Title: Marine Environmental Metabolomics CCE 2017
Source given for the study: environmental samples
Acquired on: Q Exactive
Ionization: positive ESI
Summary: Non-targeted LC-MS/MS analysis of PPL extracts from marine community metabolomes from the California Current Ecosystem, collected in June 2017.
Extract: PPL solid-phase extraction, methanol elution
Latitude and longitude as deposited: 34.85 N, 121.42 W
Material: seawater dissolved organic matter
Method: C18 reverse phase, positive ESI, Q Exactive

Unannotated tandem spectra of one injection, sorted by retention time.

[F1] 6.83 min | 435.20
strong (>30%): 297.1095 297.1458 311.1242 357.1357 357.1714 375.1407 403.1328 417.1401 417.1980 435.2023

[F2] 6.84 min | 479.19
strong (>30%): 479.1919
medium (5-30%): 211.1120 299.1284 355.1550 383.1501 401.1589 429.1559 447.1657 447.3469 461.1780

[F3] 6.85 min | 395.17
strong (>30%): 215.1072 229.1220 257.1173 271.1325 299.1277 317.1384 345.1333 363.1453 377.1595 395.1685

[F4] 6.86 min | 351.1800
strong (>30%): 157.1012 213.1273 231.1022 273.1125 273.1486 287.1639 291.1236 319.1176 333.1698 351.1808

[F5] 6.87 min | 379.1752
strong (>30%): 241.1225 255.1374 273.1483 283.1326 301.1429 315.1583 319.1539 333.1697 361.1648 379.1752

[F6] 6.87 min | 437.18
strong (>30%): 437.1847
medium (5-30%): 229.1221 253.1224 271.1330 299.1269 313.1428 327.1225 341.1390 359.1490 405.1558

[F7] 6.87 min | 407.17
strong (>30%): 407.1690
medium (5-30%): 241.1227 255.1375 269.1171 283.1328 311.1273 329.1383 343.1541 375.1428 389.1543

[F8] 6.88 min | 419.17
strong (>30%): 419.1684
medium (5-30%): 299.1637 327.1587 341.1388 355.1581 373.1635 383.1873 387.1432 401.1509 401.2058

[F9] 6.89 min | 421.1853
strong (>30%): 343.1549 403.1753 421.1884
medium (5-30%): 241.1225 255.1380 283.1329 297.1481 325.1434 357.1699 389.1620

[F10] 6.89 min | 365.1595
strong (>30%): 287.1277 347.1485 365.1581
medium (5-30%): 227.1072 259.1326 301.1431 305.1382 319.1538 333.1341 347.1867

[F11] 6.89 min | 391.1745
strong (>30%): 149.0234 391.1750
medium (5-30%): 253.1215 267.1385 285.1485 313.1433 327.1588 331.1546 345.1703 373.1646

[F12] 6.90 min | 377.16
strong (>30%): 377.1583
medium (5-30%): 271.1328 285.1486 299.1276 299.1638 317.1383 331.1537 345.1347 359.1455 359.1906

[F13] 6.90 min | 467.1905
strong (>30%): 173.0962 269.1166 297.1115 311.1269 329.1374 343.1542 357.1341 371.1483 389.1597 447.3468

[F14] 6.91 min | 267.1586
strong (>30%): 151.0755 189.1275 193.0860 207.1015 249.1482 267.1588
medium (5-30%): 119.0856 175.0754 211.0962 235.0961

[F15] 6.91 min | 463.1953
strong (>30%): 107.0858 119.0855 135.0803 145.1013 339.1598 385.1637 399.1780 403.1752 445.1855 447.3466

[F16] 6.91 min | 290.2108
strong (>30%): 91.0542 117.0699 131.0855 237.1638 272.2006 290.2110
medium (5-30%): 105.0699 129.0698 143.0855 181.1012

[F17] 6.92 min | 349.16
strong (>30%): 271.1328 303.1585 317.1438 331.1541 349.1642
medium (5-30%): 229.1223 243.1367 285.1210 285.1490 289.1436

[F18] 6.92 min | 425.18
strong (>30%): 227.1074 241.1226 259.1327 269.1172 287.1277 301.1430 315.1219 329.1378 347.1490 393.1548

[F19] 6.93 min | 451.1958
strong (>30%): 241.1220 295.1323 309.1478 313.1436 355.1546 373.1653 401.1611 419.1765 433.1859 447.3470

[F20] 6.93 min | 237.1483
strong (>30%): 219.1381 237.1485
medium (5-30%): 149.0962 177.0915 177.1274 191.1430 195.1380 201.1274
weak (<5%): 159.1169 181.0859

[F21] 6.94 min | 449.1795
strong (>30%): 449.1775
medium (5-30%): 107.0856 265.1222 269.1170 283.1327 311.1634 371.1456 385.1650 417.1528 447.3470

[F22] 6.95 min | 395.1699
strong (>30%): 229.1225 257.1169 271.1328 317.1380 363.1445 395.1681
medium (5-30%): 243.1377 299.1272 331.1538 377.1573

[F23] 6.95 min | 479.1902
strong (>30%): 479.1905
medium (5-30%): 93.0699 119.0856 253.1223 309.1484 323.1269 355.1545 429.1538 447.3470 461.1727

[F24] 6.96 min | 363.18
strong (>30%): 215.1071 257.1538 285.1482 299.1636 317.1743 345.1699 363.1804
medium (5-30%): 225.1273 243.1379 303.1593

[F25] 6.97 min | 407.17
strong (>30%): 407.1685
medium (5-30%): 241.1227 255.1375 283.1331 301.1435 311.1270 315.1222 329.1382 375.1430 389.1543

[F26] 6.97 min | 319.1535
strong (>30%): 199.1116 213.1273 241.1222 255.1378 259.1328 301.1430 319.1537
medium (5-30%): 259.0970 273.1486 283.1330

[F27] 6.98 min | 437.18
strong (>30%): 437.1853
medium (5-30%): 253.1227 267.1380 271.1329 299.1276 327.1226 341.1383 359.1492 387.1407 405.1546

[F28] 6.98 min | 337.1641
strong (>30%): 171.1170 217.1221 231.1380 259.1326 273.1484 291.1588 302.1465 319.1538 320.1575 337.1638

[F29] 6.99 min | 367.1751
strong (>30%): 201.0909 215.1073 229.0857 229.1219 243.1375 271.1328 289.1429 307.1534 349.1648 367.1742

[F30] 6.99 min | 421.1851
strong (>30%): 403.1732 421.1872
medium (5-30%): 86.0965 283.1329 297.1479 301.1429 315.1586 325.1433 343.1548 361.1657

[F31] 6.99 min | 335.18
strong (>30%): 119.0856 121.0647 157.1011 159.1168 229.1227 243.1380 289.1429 317.1381 317.1749 335.1848

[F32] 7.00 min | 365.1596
strong (>30%): 287.1279 365.1581
medium (5-30%): 227.1069 245.1165 259.1330 301.1433 305.1383 319.1541 333.1341 347.1858

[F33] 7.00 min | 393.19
strong (>30%): 227.1070 241.1221 269.1174 287.1274 297.1482 315.1218 315.1587 361.1250 375.1825 393.1918

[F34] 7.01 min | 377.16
strong (>30%): 377.1576
medium (5-30%): 215.1069 253.1231 257.1168 271.1330 299.1278 299.1638 331.1543 359.1480 359.1867

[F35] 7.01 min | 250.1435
strong (>30%): 190.1227 250.1437
medium (5-30%): 97.0648 134.0964 162.0914 162.1277 191.1305
weak (<5%): 94.0652 148.1120 172.1120

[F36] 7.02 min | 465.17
strong (>30%): 465.1687
medium (5-30%): 109.0650 133.1004 355.1516 369.1313 387.1383 429.1925 433.1405 447.2081 447.3461

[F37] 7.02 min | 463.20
strong (>30%): 463.1994
medium (5-30%): 95.0492 105.0699 133.1013 265.1219 293.1537 385.1642 403.1744 431.1766 447.3470

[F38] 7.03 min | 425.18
strong (>30%): 199.1116 227.1068 241.1230 269.1169 287.1275 301.1430 315.1222 329.1383 347.1490 407.1672

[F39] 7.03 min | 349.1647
strong (>30%): 243.1376 303.1587 331.1539 349.1643
medium (5-30%): 229.1225 271.1330 285.1490 289.1435 317.1389 331.1911

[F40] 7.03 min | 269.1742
strong (>30%): 97.0648 107.0855 129.0546 133.1011 149.0963 163.0753 167.1067 193.1223 219.1376 251.1641

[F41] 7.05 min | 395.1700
strong (>30%): 229.1223 257.1167 271.1325 285.1115 317.1381 345.1336 363.1442 395.1690
medium (5-30%): 299.1270 377.1562

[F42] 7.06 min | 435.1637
strong (>30%): 435.1572
medium (5-30%): 297.1118 297.1482 311.1646 339.1600 357.1309 357.1714 371.1876 403.1298 417.1950

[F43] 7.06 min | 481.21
strong (>30%): 297.1480 325.1426 385.1653 403.1801 431.1742 447.3449 481.2090
medium (5-30%): 123.0805 283.1321 449.1420

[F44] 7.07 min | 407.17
strong (>30%): 407.1686
medium (5-30%): 227.1070 241.1222 269.1172 283.1327 315.1221 329.1380 347.1493 375.1433 389.1545

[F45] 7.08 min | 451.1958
strong (>30%): 119.0857 253.1236 267.1385 299.1276 313.1428 355.1541 373.1664 419.1770 433.1861 447.3480

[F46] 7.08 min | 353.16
strong (>30%): 187.1120 215.1069 233.1164 243.1012 257.1172 261.1124 275.1274 303.1221 335.1484 353.1584

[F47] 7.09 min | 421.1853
strong (>30%): 421.1872
medium (5-30%): 255.1388 283.1325 297.1483 311.1274 325.1435 343.1542 371.1500 389.1635 403.1755

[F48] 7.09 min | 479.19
strong (>30%): 479.1903
medium (5-30%): 95.0493 161.0962 323.1278 341.1391 355.1547 401.1534 447.1638 447.3464 461.1771

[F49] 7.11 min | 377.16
strong (>30%): 377.1578
medium (5-30%): 211.1124 253.1228 271.1329 299.1269 299.1631 317.1386 331.1537 359.1472 359.1886

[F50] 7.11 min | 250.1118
strong (>30%): 182.0495 250.1120
medium (5-30%): 194.0495
weak (<5%): 134.0460 165.0229

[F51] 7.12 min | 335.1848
strong (>30%): 119.0855 215.1071 229.1221 243.1382 257.1171 275.1277 289.1426 317.1376 317.1743 335.1841

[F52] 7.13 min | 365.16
strong (>30%): 259.1333 287.1274 365.1578
medium (5-30%): 199.1115 227.1072 241.1227 245.1169 305.1384 347.1489 347.1861

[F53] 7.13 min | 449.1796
strong (>30%): 449.1806
medium (5-30%): 223.1126 241.1227 311.1279 339.1609 353.1770 371.1465 403.1749 431.2169 447.3476

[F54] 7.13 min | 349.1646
strong (>30%): 143.0856 144.0889 331.1534 349.1640
medium (5-30%): 157.1014 243.1377 254.1619 271.1326 289.1434 303.1584

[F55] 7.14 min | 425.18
strong (>30%): 227.1075 245.1172 269.1170 287.1272 315.1219 329.1380 333.1331 347.1490 375.1413 393.1532

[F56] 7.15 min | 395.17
strong (>30%): 257.1175 271.1328 317.1384 363.1450 395.1692
medium (5-30%): 215.1070 229.1221 299.1270 303.1227 377.1574

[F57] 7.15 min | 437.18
strong (>30%): 437.1849
medium (5-30%): 173.0963 253.1227 281.1171 299.1282 341.1386 359.1494 377.1613 405.1532 419.1606

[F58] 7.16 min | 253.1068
strong (>30%): 119.0856 147.0804 151.0755 165.0910 179.0704 179.1064 193.0858 225.1122
medium (5-30%): 105.0700 221.1168

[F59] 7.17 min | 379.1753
strong (>30%): 241.1225 255.1377 273.1469 283.1326 301.1430 319.1542 333.1697 347.1492 361.1646 379.1758

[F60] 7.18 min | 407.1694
strong (>30%): 407.1685
medium (5-30%): 241.1231 269.1175 283.1328 287.1277 301.1434 329.1385 361.1647 375.1438 389.1547

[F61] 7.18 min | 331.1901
strong (>30%): 331.1904
medium (5-30%): 157.1012 159.1172 211.1130 234.1617 257.1164 275.1277 285.1487 285.1847 313.1796

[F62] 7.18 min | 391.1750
strong (>30%): 149.0234 391.1743
medium (5-30%): 225.1274 253.1223 267.1380 285.1481 295.1329 313.1430 359.1515 373.1647

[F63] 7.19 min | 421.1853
strong (>30%): 421.1868
medium (5-30%): 255.1375 283.1328 297.1487 325.1435 343.1542 357.1707 371.1488 389.1611 403.1729

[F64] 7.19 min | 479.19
strong (>30%): 479.1888
medium (5-30%): 86.0966 123.0806 128.1071 133.1011 143.0858 159.1493 435.2018 447.1658 447.3465

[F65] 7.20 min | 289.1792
strong (>30%): 231.1380 271.1689 289.1795
medium (5-30%): 171.1169 187.1119 189.1274 205.1225 213.1275 219.1384 229.1578

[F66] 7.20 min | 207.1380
strong (>30%): 119.0856 121.1012 139.1118 147.0805 147.1169 189.1274 207.1379
medium (5-30%): 97.0648 109.0648 133.0648

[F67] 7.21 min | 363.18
strong (>30%): 285.1479 299.1638 317.1749 345.1700 363.1828
medium (5-30%): 215.1066 243.1384 257.1169 257.1533 303.1589

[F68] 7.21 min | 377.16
strong (>30%): 377.1577
medium (5-30%): 257.1168 271.1327 299.1275 299.1640 313.1433 317.1392 345.1342 359.1482 359.1869

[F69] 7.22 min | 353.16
strong (>30%): 173.0963 187.1118 215.1071 229.1226 233.1171 247.1324 275.1279 303.1225 335.1488 353.1586

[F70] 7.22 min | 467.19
strong (>30%): 467.1931
medium (5-30%): 109.0646 151.0754 269.1162 329.1389 357.1342 371.1480 389.1588 417.1499 447.3495

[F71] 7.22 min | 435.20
strong (>30%): 269.1174 297.1117 297.1476 311.1636 325.1432 339.1592 357.1692 375.1393 403.1290 417.1947

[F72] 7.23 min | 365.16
strong (>30%): 287.1277 365.1579
medium (5-30%): 241.1223 245.1169 259.1325 305.1381 329.1747 333.1341 347.1490 347.1860

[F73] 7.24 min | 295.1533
strong (>30%): 153.0911 177.0911 203.1067 205.0861 221.1172 235.1328 237.1122 295.1532
medium (5-30%): 107.0855 175.1119

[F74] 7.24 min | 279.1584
strong (>30%): 135.0804 219.1381 247.1327
medium (5-30%): 279.1587
weak (<5%): 145.1013 159.0806 173.1324 201.1274 219.1025 261.1482

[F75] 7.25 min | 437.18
strong (>30%): 437.1837
medium (5-30%): 109.0649 281.1176 285.1488 299.1274 327.1230 341.1382 359.1492 405.1501 419.1631

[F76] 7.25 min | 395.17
strong (>30%): 215.1069 229.1225 257.1169 271.1326 285.1121 303.1227 317.1381 363.1447 377.1563 395.1694

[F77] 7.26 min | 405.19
strong (>30%): 405.1918
medium (5-30%): 215.1070 267.1382 299.1274 299.1637 327.1592 341.1755 345.1710 355.1544 387.1808

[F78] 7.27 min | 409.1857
strong (>30%): 243.1378 253.1224 257.1177 271.1329 285.1486 299.1273 313.1431 331.1540 391.1752 409.1888

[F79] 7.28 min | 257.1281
strong (>30%): 228.0891 229.0978 229.1343 242.1051 257.1289
medium (5-30%): 184.1121 200.0942 201.1389 212.1071 241.0972

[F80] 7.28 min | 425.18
strong (>30%): 227.1075 241.1226 255.1018 287.1276 301.1432 315.1222 347.1490 375.1435 393.1546 425.1863

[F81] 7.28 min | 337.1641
strong (>30%): 171.1165 231.1377 235.1324 259.1328 273.1485 319.1539 337.1631
medium (5-30%): 217.1222 277.1433 291.1590

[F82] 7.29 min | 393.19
strong (>30%): 227.1073 255.1382 287.1273 297.1478 315.1225 315.1590 329.1749 343.1545 375.1826 393.1912

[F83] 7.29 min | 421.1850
strong (>30%): 421.1867
medium (5-30%): 119.0856 283.1331 297.1482 315.1579 325.1434 343.1548 371.1505 389.1609 403.1704

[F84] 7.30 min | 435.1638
strong (>30%): 269.1176 283.1324 297.1122 297.1483 311.1634 339.1591 357.1715 371.1858 403.1323 417.1902

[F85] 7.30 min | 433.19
strong (>30%): 433.1856
medium (5-30%): 114.0913 119.0855 128.1070 145.1337 309.1476 337.1424 355.1548 401.1618 415.1670

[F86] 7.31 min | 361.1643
strong (>30%): 361.1639
medium (5-30%): 255.1378 269.1536 283.1328 297.1486 301.1433 315.1586 329.1389 343.1541 343.1917

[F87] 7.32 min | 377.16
strong (>30%): 377.1575
medium (5-30%): 211.1114 225.1274 271.1328 299.1273 299.1637 317.1395 331.1532 359.1465 359.1862

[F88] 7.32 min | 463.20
strong (>30%): 463.1995
medium (5-30%): 95.0493 161.1287 279.1372 283.1325 325.1439 403.1741 431.1709 445.1818 447.3485

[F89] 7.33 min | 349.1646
strong (>30%): 303.1586 331.1538 349.1638
medium (5-30%): 229.1227 243.1379 257.1538 271.1331 285.1488 317.1400 331.1909

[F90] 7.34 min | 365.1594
strong (>30%): 347.1867 365.1581
medium (5-30%): 241.1225 245.1173 259.1325 287.1279 287.1638 305.1383 333.1335 347.1490

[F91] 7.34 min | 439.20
strong (>30%): 109.0650 215.1067 241.1240 283.1326 301.1429 315.1589 329.1378 343.1546 361.1663 389.1595

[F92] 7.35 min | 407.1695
strong (>30%): 407.1683
medium (5-30%): 241.1223 255.1378 269.1180 269.1526 287.1279 329.1382 329.1747 347.1491 375.1432

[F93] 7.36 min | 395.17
strong (>30%): 257.1172 317.1379 363.1428 395.1682
medium (5-30%): 215.1069 271.1329 285.1115 299.1273 303.1224 345.1331

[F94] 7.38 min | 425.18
strong (>30%): 227.1073 255.1028 269.1172 273.1104 287.1271 315.1224 333.1333 347.1487 375.1410 393.1536

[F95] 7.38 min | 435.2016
strong (>30%): 133.1010 283.1327 297.1116 297.1486 311.1631 339.1597 357.1704 371.1860 403.1852 417.1906

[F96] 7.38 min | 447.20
strong (>30%): 119.0858 133.1011 175.0751 267.1382 369.1701 383.1874 403.1723 411.1814 415.1839 429.1894

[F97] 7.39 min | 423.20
strong (>30%): 199.1125 239.1069 267.1360 271.1305 285.1095 285.1426 313.1410 327.1563 345.1688 391.1319

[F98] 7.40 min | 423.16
strong (>30%): 423.1627
medium (5-30%): 257.1169 285.1124 299.1635 313.1429 327.1588 331.1167 345.1706 373.1671 391.1323

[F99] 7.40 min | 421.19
strong (>30%): 421.1857
medium (5-30%): 241.1230 255.1378 283.1323 325.1434 343.1547 357.1699 371.1486 375.1808 389.1614

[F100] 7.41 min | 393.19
strong (>30%): 315.1584 375.1804 393.1908
medium (5-30%): 227.1067 269.1535 283.1324 297.1482 301.1426 343.1540 361.1255
